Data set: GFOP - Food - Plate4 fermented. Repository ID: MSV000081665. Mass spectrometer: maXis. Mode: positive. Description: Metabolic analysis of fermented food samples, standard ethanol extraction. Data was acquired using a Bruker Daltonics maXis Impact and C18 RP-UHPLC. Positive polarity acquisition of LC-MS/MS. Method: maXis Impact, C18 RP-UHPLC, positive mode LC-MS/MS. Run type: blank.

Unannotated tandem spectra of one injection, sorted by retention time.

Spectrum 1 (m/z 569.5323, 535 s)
(117.0719,0.07)
(131.0886,0.06)
(313.2940,0.05)
(317.2495,0.10)
(569.5323,1.00)

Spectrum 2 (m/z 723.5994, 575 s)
(120.9658,0.03)
(603.5322,0.03)
(625.5170,0.03)
(626.5306,0.03)
(721.4796,0.02)
(723.6030,1.00)

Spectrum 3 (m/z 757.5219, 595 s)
(117.0939,0.04)
(184.0736,1.00)
(185.0776,0.06)
(331.2057,0.03)
(563.3705,0.03)
(757.5172,0.83)

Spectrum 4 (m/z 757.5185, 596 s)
(184.0737,1.00)
(185.0773,0.05)
(575.5063,0.05)
(757.5170,0.57)

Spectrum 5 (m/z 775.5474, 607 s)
(115.0761,0.07)
(117.0903,0.09)
(157.1030,0.10)
(175.1349,0.06)
(184.0741,1.00)
(186.1230,0.06)
(195.0032,0.09)
(233.1771,0.08)
(389.2511,0.11)
(447.2953,0.09)
(505.3383,0.11)
(603.5302,0.07)
(605.5443,0.06)
(621.4180,0.09)
(633.5775,0.15)
(634.5989,0.07)
(679.4633,0.05)
(773.5172,0.06)

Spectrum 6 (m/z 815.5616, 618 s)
(184.0738,1.00)
(185.0766,0.08)
(633.5806,0.05)
(815.5648,0.35)

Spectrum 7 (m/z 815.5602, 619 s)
(184.0737,1.00)
(185.0767,0.05)
(633.5837,0.04)
(815.5590,0.30)

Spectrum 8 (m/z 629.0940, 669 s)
(389.2430,0.05)
(447.2927,0.05)
(467.3106,0.06)
(505.3300,0.05)
(629.0917,1.00)

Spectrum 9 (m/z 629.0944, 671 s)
(585.5287,0.04)
(622.4309,0.04)
(629.0933,1.00)

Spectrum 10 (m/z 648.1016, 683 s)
(409.2681,0.05)
(632.0775,0.05)
(648.1078,1.00)

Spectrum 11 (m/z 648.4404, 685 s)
(380.2520,0.04)
(409.2592,0.04)
(467.3065,0.04)
(496.3366,0.03)
(525.3430,0.04)
(648.4406,1.00)

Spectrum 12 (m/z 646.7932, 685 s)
(342.2193,0.82)
(438.2849,1.00)
(621.4235,0.81)

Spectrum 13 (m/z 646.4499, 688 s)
(409.2632,0.73)
(438.2864,1.00)
(632.4269,0.70)

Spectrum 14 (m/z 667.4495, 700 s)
(215.1449,0.03)
(389.2530,0.04)
(423.2659,0.05)
(438.2857,0.04)
(496.3297,0.04)
(533.3317,0.04)
(621.4197,0.05)
(651.7709,0.05)
(667.4487,1.00)

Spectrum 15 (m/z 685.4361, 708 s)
(685.4365,1.00)

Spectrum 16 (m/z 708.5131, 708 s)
(439.2053,0.13)
(440.2096,0.04)
(495.2678,0.59)
(496.2702,0.25)
(497.2717,0.03)
(551.2402,0.04)
(551.3304,0.96)
(552.3314,0.34)
(553.3314,0.07)
(607.3129,0.04)
(607.3918,1.00)
(608.4005,0.34)
(609.4034,0.08)
(663.4549,0.78)
(664.4612,0.47)
(665.4589,0.08)
(706.1342,0.04)
(708.5088,0.05)

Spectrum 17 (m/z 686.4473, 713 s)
(394.2454,0.03)
(423.2706,0.06)
(475.2843,0.05)
(533.3263,0.04)
(670.7906,0.04)
(671.1165,0.04)
(684.4583,0.03)
(686.4479,1.00)

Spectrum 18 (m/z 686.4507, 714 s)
(380.2422,0.03)
(417.2531,0.03)
(423.7698,0.04)
(452.2878,0.03)
(475.2961,0.04)
(591.3593,0.03)
(671.1093,0.04)
(683.4469,0.06)
(686.4474,1.00)

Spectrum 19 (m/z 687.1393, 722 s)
(447.3028,0.04)
(671.4449,0.05)
(685.4351,0.40)
(687.1355,1.00)

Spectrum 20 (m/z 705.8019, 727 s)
(394.2539,0.03)
(452.2847,0.05)
(452.7810,0.04)
(607.3841,0.03)
(690.1367,0.04)
(690.4575,0.05)
(705.8012,1.00)

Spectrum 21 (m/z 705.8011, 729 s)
(452.7874,0.05)
(533.3313,0.09)
(690.4589,0.07)
(705.8010,1.00)

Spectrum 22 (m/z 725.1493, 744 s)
(625.5232,0.05)
(685.4319,0.13)
(686.4447,0.08)
(706.8108,0.07)
(709.4838,0.07)
(710.1501,0.09)
(725.1483,1.00)

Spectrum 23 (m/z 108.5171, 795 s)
(57.9366,0.66)
(72.9373,0.57)
(87.0050,0.40)
(88.0033,0.22)
(90.9471,1.00)
(96.0091,0.19)
(97.0095,0.55)
(99.9475,0.98)
(100.9431,0.21)
(101.9465,0.46)
(102.9566,0.22)
